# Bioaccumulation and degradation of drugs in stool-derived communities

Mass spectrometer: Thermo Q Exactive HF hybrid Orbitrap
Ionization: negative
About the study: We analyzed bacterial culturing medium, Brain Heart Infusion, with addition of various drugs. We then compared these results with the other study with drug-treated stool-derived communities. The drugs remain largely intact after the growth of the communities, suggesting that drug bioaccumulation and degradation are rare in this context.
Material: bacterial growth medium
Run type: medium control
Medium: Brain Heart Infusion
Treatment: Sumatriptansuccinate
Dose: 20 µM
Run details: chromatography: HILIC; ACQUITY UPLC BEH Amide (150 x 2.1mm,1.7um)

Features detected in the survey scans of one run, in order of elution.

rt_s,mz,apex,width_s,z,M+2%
165,422.178,5.3e5,2,-,-
165,371.121,5.2e5,2,-,-
165,241.130,3.9e5,3,-,-
165,336.121,3.7e5,2,-,-
165,160.061,3.6e5,3,-,-
165,410.106,3.2e5,2,-,-
165,456.210,3.0e5,3,-,-
165,478.191,2.9e5,2,-,-
165,216.099,2.9e5,5,-,-
165,420.199,2.4e5,2,-,-
165,352.065,2.2e5,2,-,-
165,464.237,2.0e5,2,-,-
165,360.051,1.9e5,2,-,-
165,165.078,1.8e5,2,-,-
165,213.088,1.8e5,4,-,-
165,386.059,1.7e5,2,-,-
165,235.046,1.6e5,2,-,-
165,355.162,1.5e5,2,-,-
165,314.136,1.4e5,2,-,-
165,128.959,1.3e5,7,-,-
165,413.070,1.3e6,2,1,-
165,308.125,8.9e5,2,-,-
165,317.098,6.9e5,3,-,-
165,357.251,3.8e5,3,-,-
165,374.119,3.4e5,2,-,-
165,296.102,3.2e5,2,-,-
165,476.216,3.0e5,2,-,-
165,361.173,2.4e5,6,-,-
165,267.072,2.1e5,7,-,-
165,422.070,1.7e5,2,-,-
165,383.059,1.5e5,2,-,-
166,209.066,1.2e6,3,1,-
166,210.088,1.1e6,2,-,-
166,560.258,5.1e5,3,1,-
166,359.194,2.9e5,5,-,-
166,541.264,2.5e5,3,-,-
166,324.120,2.5e5,2,-,-
166,261.099,2.3e5,2,-,-
166,197.012,2.3e5,2,-,-
166,657.322,2.2e5,2,-,-
